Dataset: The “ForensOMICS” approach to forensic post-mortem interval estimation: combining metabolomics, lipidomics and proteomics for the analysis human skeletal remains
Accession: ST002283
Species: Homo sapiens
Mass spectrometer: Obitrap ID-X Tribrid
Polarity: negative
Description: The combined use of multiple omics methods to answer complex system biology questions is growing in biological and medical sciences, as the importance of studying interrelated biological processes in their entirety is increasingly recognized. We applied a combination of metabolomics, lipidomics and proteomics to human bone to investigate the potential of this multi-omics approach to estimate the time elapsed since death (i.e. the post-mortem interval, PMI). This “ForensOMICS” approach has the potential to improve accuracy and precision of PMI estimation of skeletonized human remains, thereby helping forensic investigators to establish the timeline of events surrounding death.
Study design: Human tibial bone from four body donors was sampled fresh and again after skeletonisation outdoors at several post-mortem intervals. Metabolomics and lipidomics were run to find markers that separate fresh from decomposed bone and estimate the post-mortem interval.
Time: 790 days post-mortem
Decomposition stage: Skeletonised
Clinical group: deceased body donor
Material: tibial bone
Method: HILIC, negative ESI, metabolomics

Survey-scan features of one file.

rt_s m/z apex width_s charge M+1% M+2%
120 365.216 6.7e4 6 - - -
120 509.027 5.1e4 20 - - -
120 839.356 4.6e4 6 - - -
120 700.074 4.4e4 7 1 69 -
120 641.013 3.9e4 18 - - -
120 485.067 3.7e4 6 - - -
120 879.297 3.6e4 4 - - -
120 751.286 3.5e4 5 - - -
120 480.994 3.4e4 9 - - -
120 701.164 3.3e4 5 - - -
120 541.090 3.1e4 4 - - -
120 845.314 3.0e4 4 - - -
120 709.527 2.4e4 7 - - -
121 629.516 1.2e5 14 - - -
121 613.502 1.2e5 5 - - -
121 639.194 9.5e4 7 1 30 -
121 539.091 7.9e4 7 - - -
121 591.463 7.0e4 5 - - -
121 729.434 6.8e4 5 - - -
121 439.283 6.7e4 12 - - -
121 575.068 6.5e4 6 1 36 68
121 493.191 5.4e4 13 - - -
121 519.193 4.8e4 11 - - -
121 635.484 4.7e4 5 1 45 -
121 499.024 4.3e4 7 - - -
121 366.086 3.4e4 19 - - -
121 415.268 3.4e4 8 - - -
121 701.555 3.1e4 15 - - -
121 433.279 2.6e4 3 - - -
121 671.472 1.2e5 7 1 49 -
121 513.327 8.9e4 5 1 35 -
121 431.030 8.4e4 22 - - -
121 826.470 6.3e4 12 - - -
121 625.467 5.4e4 6 - - -
121 417.208 4.4e4 6 - - -
121 849.481 4.1e4 6 - - -
121 983.692 4.0e4 4 1 96 -
121 617.475 3.7e4 7 - - -
121 673.309 3.6e4 5 - - -
121 585.341 3.1e4 4 - - -
121 549.304 2.9e4 4 - - -
121 384.222 2.8e4 11 - - -
122 637.483 1.2e5 12 - - -
122 373.201 8.1e4 8 - - -
122 687.476 6.7e4 8 1 55 -
122 699.073 5.8e4 5 - - -
122 387.217 5.6e4 9 - - -
122 525.377 5.1e4 4 - - -
122 447.080 4.4e4 7 - - -
122 463.093 1.3e5 5 1 40 32
122 465.054 9.1e4 5 1 31 -
122 602.087 8.0e4 6 1 49 33
122 627.461 7.9e4 5 1 33 -
122 510.983 7.3e4 5 - - -
122 463.288 5.4e4 11 - - -
122 614.506 4.2e4 5 - - -
122 755.465 3.8e4 4 - - -
122 494.151 3.8e4 14 - - -
122 744.604 3.6e4 11 - - -
122 645.509 3.4e4 12 - - -
122 395.315 3.3e4 11 - - -
122 479.206 2.8e4 5 - - -
122 448.982 2.4e4 5 - - -
122 411.252 2.3e4 7 - - -
123 781.456 1.1e5 5 1 33 -
123 451.206 8.8e4 12 - - -
123 441.188 6.4e4 15 - - -
123 764.440 6.1e4 11 - - -
123 593.475 5.9e4 10 - - -
123 656.066 5.7e4 6 - - -
123 641.374 5.4e4 18 - - -
123 615.351 5.2e4 5 - - -
123 647.523 5.0e4 9 - - -
123 493.307 5.0e4 9 - - -
123 572.210 4.9e4 14 - - -
123 526.355 4.6e4 13 - - -
123 523.060 4.4e4 17 - - -
123 567.086 4.2e4 10 - - -
123 576.322 4.2e4 5 - - -
123 541.267 3.9e4 4 - - -
123 470.355 3.6e4 4 - - -
123 527.287 3.5e4 18 - - -
123 761.575 3.5e4 4 - - -
123 592.987 3.3e4 7 - - -
123 715.032 3.2e4 13 1 72 -
123 1147.713 3.2e4 11 - - -
123 433.027 3.2e4 5 - - -
123 566.994 3.1e4 16 - - -
123 611.000 3.0e4 11 - - -
123 682.465 2.9e4 6 - - -
123 365.144 2.9e4 2 - - -
123 1153.670 2.7e4 8 - - -
123 377.234 2.7e4 9 - - -
123 686.429 2.5e4 8 - - -
123 604.502 2.3e4 5 - - -
124 758.483 1.3e5 9 - - -
124 556.347 1.3e5 13 1 57 -
124 524.998 1.1e5 5 - - -
124 504.223 8.0e4 13 - - -
124 446.083 7.8e4 7 - - -
124 604.980 6.0e4 5 - - -
124 728.986 6.0e4 5 - - -
124 603.008 5.9e4 5 - - -
124 638.487 4.5e4 13 - - -
124 674.581 4.5e4 10 - - -
124 749.447 4.4e4 7 - - -
124 437.238 4.3e4 11 - - -
124 397.330 4.3e4 12 - - -
124 643.530 4.0e4 4 - - -
124 941.736 3.8e4 8 - - -
124 729.565 3.5e4 7 - - -
124 498.206 3.5e4 12 - - -
124 658.331 3.4e4 5 - - -
124 682.997 3.3e4 4 - - -
124 776.555 3.2e4 4 - - -
124 606.978 3.1e4 3 - - -
124 506.049 3.0e4 23 - - -
124 431.278 2.9e4 13 - - -
124 851.259 2.9e4 4 - - -
124 780.521 2.9e4 4 - - -
124 501.145 2.9e4 5 - - -
124 419.280 2.5e4 3 - - -
124 1132.985 2.4e4 5 - - -
124 889.240 2.4e4 3 - - -
124 353.214 1.2e5 11 1 26 -
124 425.203 1.2e5 13 - - -
124 445.294 1.1e5 7 - - -
124 385.309 1.0e5 5 - - -
124 419.205 7.8e4 8 - - -
124 705.574 5.6e4 12 - - -
124 828.521 5.3e4 6 1 64 -
124 798.571 3.9e4 11 - - -
124 513.308 3.9e4 6 - - -
124 735.447 3.8e4 7 - - -
124 832.426 3.6e4 9 - - -
124 815.438 3.5e4 10 - - -
124 671.097 3.4e4 13 - - -
124 432.031 3.3e4 7 - - -
124 586.445 2.7e4 4 - - -
125 469.282 6.5e4 6 - - -
125 870.610 5.7e4 11 - - -
125 430.218 5.0e4 12 - - -
125 384.274 3.9e4 10 - - -
125 796.532 3.5e4 4 - - -
125 733.414 2.7e4 6 - - -
125 417.299 1.3e5 5 - - -
125 362.253 1.1e5 6 - - -
125 1105.757 8.9e4 5 1 72 31
125 469.351 8.5e4 7 - - -
125 805.555 8.5e4 5 1 39 -
125 449.041 7.5e4 9 - - -
125 397.167 6.6e4 9 - - -
125 937.735 6.4e4 5 1 59 -
125 630.519 5.7e4 13 - - -
125 680.467 5.7e4 9 - - -
125 747.451 5.6e4 8 - - -
125 705.466 5.3e4 8 - - -
125 579.008 5.1e4 7 - - -
125 1063.701 4.5e4 6 - - -
125 1001.710 3.5e4 5 - - -
125 379.241 3.3e4 6 - - -
125 445.147 3.1e4 11 - - -
126 642.004 1.2e5 5 - - -
126 751.462 9.7e4 8 1 49 -
126 363.219 8.9e4 4 - - -
126 553.125 7.8e4 6 1 51 -
126 651.503 7.7e4 8 - - -
126 419.217 7.4e4 12 - - -
126 706.480 6.2e4 6 - - -
126 827.608 6.1e4 5 - - -
126 368.278 5.7e4 5 - - -
126 818.493 5.7e4 8 - - -
126 681.461 5.6e4 9 - - -
126 831.423 5.4e4 11 - - -
126 427.200 5.4e4 12 - - -
126 1085.682 5.4e4 8 - - -
126 417.284 5.3e4 12 - - -
126 1005.721 5.1e4 8 - - -
126 625.519 5.0e4 7 - - -
126 608.289 4.9e4 11 - - -
126 397.234 4.9e4 7 - - -
126 913.659 4.7e4 12 1 60 -
126 1173.743 4.7e4 5 - - -
126 507.330 4.4e4 8 - - -
126 676.560 4.3e4 9 - - -
126 411.269 4.0e4 11 - - -
126 573.347 3.9e4 6 - - -
126 631.011 3.6e4 12 - - -
126 397.188 3.4e4 7 - - -
126 648.527 3.3e4 4 - - -
126 446.297 3.0e4 7 - - -
126 626.470 3.0e4 8 - - -
126 1096.712 2.9e4 7 - - -
126 823.594 2.7e4 9 - - -
126 429.283 2.6e4 9 - - -
126 431.190 2.5e4 5 - - -
126 477.320 2.4e4 10 - - -
127 763.436 1.2e5 11 - - -
127 841.468 9.9e4 5 1 60 50
127 527.342 9.0e4 5 1 32 -
127 795.534 8.7e4 7 - - -
127 889.474 8.3e4 5 1 57 -
127 452.222 7.9e4 10 1 25 -
127 657.528 7.3e4 11 1 53 44
127 481.223 7.0e4 11 - - -
127 919.485 6.8e4 4 - - -
127 784.508 6.7e4 4 1 50 -
127 893.507 6.5e4 5 1 60 33
127 433.294 6.5e4 7 - - -
127 487.194 6.4e4 8 - - -
127 675.557 6.2e4 10 - - -
127 449.327 5.9e4 7 - - -
127 590.339 5.8e4 5 - - -
127 838.477 5.6e4 5 1 42 -
127 603.500 5.4e4 9 - - -
127 743.602 5.3e4 16 - - -
127 563.319 5.3e4 4 - - -
127 570.451 5.2e4 4 - - -
127 557.262 4.2e4 3 - - -
127 1143.733 4.0e4 5 1 65 -
127 406.257 4.0e4 9 - - -
127 423.265 3.6e4 4 - - -
127 1141.699 3.4e4 6 - - -
127 705.424 3.4e4 8 - - -
127 381.169 3.2e4 6 - - -
127 799.573 3.1e4 5 - - -
127 783.466 3.1e4 4 - - -
127 811.524 3.0e4 4 - - -
127 476.290 3.0e4 5 - - -
127 435.080 3.0e4 7 - - -
127 478.360 2.7e4 6 - - -
127 555.013 2.6e4 9 - - -
127 449.291 2.5e4 5 - - -
127 499.147 2.5e4 6 - - -
127 1079.726 8.6e4 10 1 66 -
127 1086.685 6.0e4 9 - - -
127 759.485 4.0e4 9 - - -
127 585.507 4.0e4 11 - - -
127 1073.711 3.6e4 8 - - -
127 426.207 3.1e4 12 - - -
127 415.284 2.9e4 9 - - -
128 673.578 6.9e4 12 - - -
128 509.331 5.2e4 10 - - -
128 494.358 4.5e4 17 - - -
128 703.443 4.3e4 8 - - -
128 774.468 3.8e4 9 - - -
128 765.436 3.8e4 7 - - -
128 596.380 2.8e4 5 - - -
128 662.990 1.3e5 6 - - -
128 497.202 1.3e5 13 - - -
128 863.497 1.2e5 6 1 54 -
128 794.537 1.0e5 5 - - -
128 355.284 8.2e4 18 - - -
128 495.047 7.7e4 9 - - -
128 713.472 7.1e4 6 - - -
128 595.099 7.0e4 5 - - -
128 649.087 6.7e4 6 - - -
128 819.450 6.3e4 6 1 42 -
128 615.108 6.1e4 6 - - -
128 479.106 5.5e4 14 - - -
128 871.612 5.1e4 10 - - -
128 600.397 4.9e4 12 - - -
128 480.107 4.3e4 4 - - -
128 520.210 4.1e4 3 - - -
128 483.367 3.9e4 6 - - -
128 617.988 3.4e4 5 - - -
128 659.562 3.2e4 4 - - -
128 763.127 3.1e4 6 - - -
128 450.042 3.1e4 22 - - -
128 700.480 2.7e4 3 - - -
128 917.250 2.6e4 3 - - -
128 494.068 2.4e4 9 - - -
129 433.101 6.8e4 6 - - -
129 912.657 6.6e4 12 - - -
129 704.421 6.6e4 8 - - -
129 893.454 5.9e4 13 - - -
129 680.017 4.4e4 5 - - -
129 359.082 2.5e4 6 - - -
130 935.261 5.5e4 5 - - -
130 827.447 4.8e4 5 - - -
130 887.437 3.9e4 7 - - -
130 899.411 3.6e4 2 - - -
130 913.374 2.6e4 4 - - -
130 639.194 1.0e5 5 1 44 -
130 565.189 1.0e5 14 1 34 -
130 723.466 1.0e5 8 1 47 -
130 655.066 1.0e5 17 - - -
130 509.176 9.0e4 14 1 30 -
130 537.112 8.4e4 5 1 36 -
130 477.357 7.8e4 8 - - -
130 415.316 7.1e4 5 - - -
130 633.177 6.6e4 5 1 32 -
130 773.092 6.6e4 6 - - -
130 571.044 6.0e4 9 1 41 -
130 387.095 6.0e4 5 1 26 -
130 774.093 6.0e4 6 1 78 -
130 961.441 4.4e4 5 - - -
130 479.015 4.2e4 6 - - -
130 651.084 4.0e4 6 - - -
130 496.047 3.6e4 5 - - -
130 561.178 3.4e4 13 - - -
130 597.020 3.1e4 4 - - -
130 688.416 3.0e4 6 - - -
130 673.309 2.8e4 3 - - -
130 497.383 2.6e4 8 - - -
130 652.476 2.5e4 3 - - -
131 676.105 7.7e4 6 1 69 57
131 577.163 5.5e4 5 - - -
131 701.164 5.3e4 3 - - -
131 575.086 4.9e4 6 1 43 -
131 775.168 4.5e4 3 - - -
131 645.151 4.5e4 3 - - -
131 794.978 4.4e4 6 - - -
131 479.282 3.8e4 6 - - -
131 650.087 3.8e4 9 - - -
131 629.165 3.2e4 4 - - -
131 863.397 2.6e4 5 - - -
131 365.234 2.4e4 4 - - -
131 649.011 7.0e4 5 - - -
131 707.181 6.5e4 5 - - -
131 727.102 5.8e4 7 1 67 -
131 697.991 5.6e4 6 - - -
131 769.151 3.5e4 3 - - -
131 433.329 3.2e4 8 - - -
131 539.073 3.1e4 10 - - -
131 670.972 3.0e4 5 - - -
132 600.108 7.4e4 4 1 53 36
132 657.066 4.2e4 14 - - -
132 651.472 3.9e4 5 - - -
132 352.284 3.8e4 11 - - -
132 669.398 3.4e4 4 1 52 -
132 697.095 2.9e4 4 - - -
132 781.126 2.7e4 4 - - -
132 748.988 2.5e4 5 - - -
132 573.088 6.3e4 6 - - -
132 416.336 4.1e4 5 - - -
132 707.390 3.9e4 4 - - -
132 357.299 3.6e4 12 - - -
132 734.410 3.5e4 5 - - -
132 740.976 3.1e4 4 - - -
132 837.141 2.9e4 6 - - -
132 698.095 2.4e4 4 - - -
133 445.258 8.3e4 38 - - -
133 447.310 8.1e4 8 1 32 -
133 465.320 7.4e4 8 1 26 -
133 395.242 6.5e4 5 - - -
133 610.975 3.9e4 7 - - -
133 651.106 3.8e4 4 1 50 -
133 831.395 3.2e4 3 - - -
133 624.991 3.0e4 6 - - -
133 786.981 2.7e4 4 - - -
133 717.419 2.4e4 6 - - -
134 712.987 3.3e4 8 - - -
134 375.165 2.6e4 5 - - -
134 394.294 1.3e5 6 1 30 -
134 747.988 4.3e4 6 - - -
134 560.347 3.6e4 34 - - -
134 844.974 2.9e4 7 - - -
135 666.982 7.4e4 8 - - -
135 488.321 2.7e4 22 - - -
135 536.882 2.7e4 6 - - -
135 521.385 4.0e4 5 - - -
135 718.436 3.4e4 5 - - -
135 535.383 2.7e4 37 - - -
136 680.438 3.5e4 6 - - -
136 628.144 3.5e4 5 - - -
136 475.342 2.7e4 14 - - -
136 479.336 2.6e4 12 - - -
136 537.414 3.5e4 8 - - -
136 644.133 3.2e4 6 - - -
137 446.261 3.0e4 15 - - -
137 629.142 2.8e4 4 - - -
137 725.424 2.5e4 5 - - -
138 460.305 8.9e4 6 1 33 -
138 687.128 8.1e4 11 1 59 52
138 627.144 5.9e4 6 - - -
138 668.384 5.4e4 6 1 56 -
138 370.294 3.9e4 6 - - -
138 725.103 2.4e4 6 - - -
138 509.334 5.2e4 7 - - -
138 366.300 3.1e4 10 - - -
138 773.445 3.1e4 5 1 52 -
138 428.315 2.3e4 6 - - -
139 497.271 3.3e4 5 - - -
139 730.826 2.7e4 9 - - -
139 723.105 3.8e4 14 1 73 -
139 459.309 2.5e4 7 - - -
139 727.439 2.3e4 5 - - -
140 497.091 1.1e5 5 1 41 47
140 353.304 2.9e4 6 - - -
141 605.440 5.0e4 6 1 42 -
141 780.994 3.8e4 6 - - -
141 525.324 3.3e4 6 - - -
141 477.360 1.1e5 6 1 37 -
141 439.340 2.4e4 3 - - -
142 674.126 1.0e5 7 1 56 44
142 1049.002 5.2e4 5 - - -
142 380.315 4.6e4 8 - - -
142 391.250 4.0e4 4 - - -
142 611.130 3.5e4 6 1 51 -
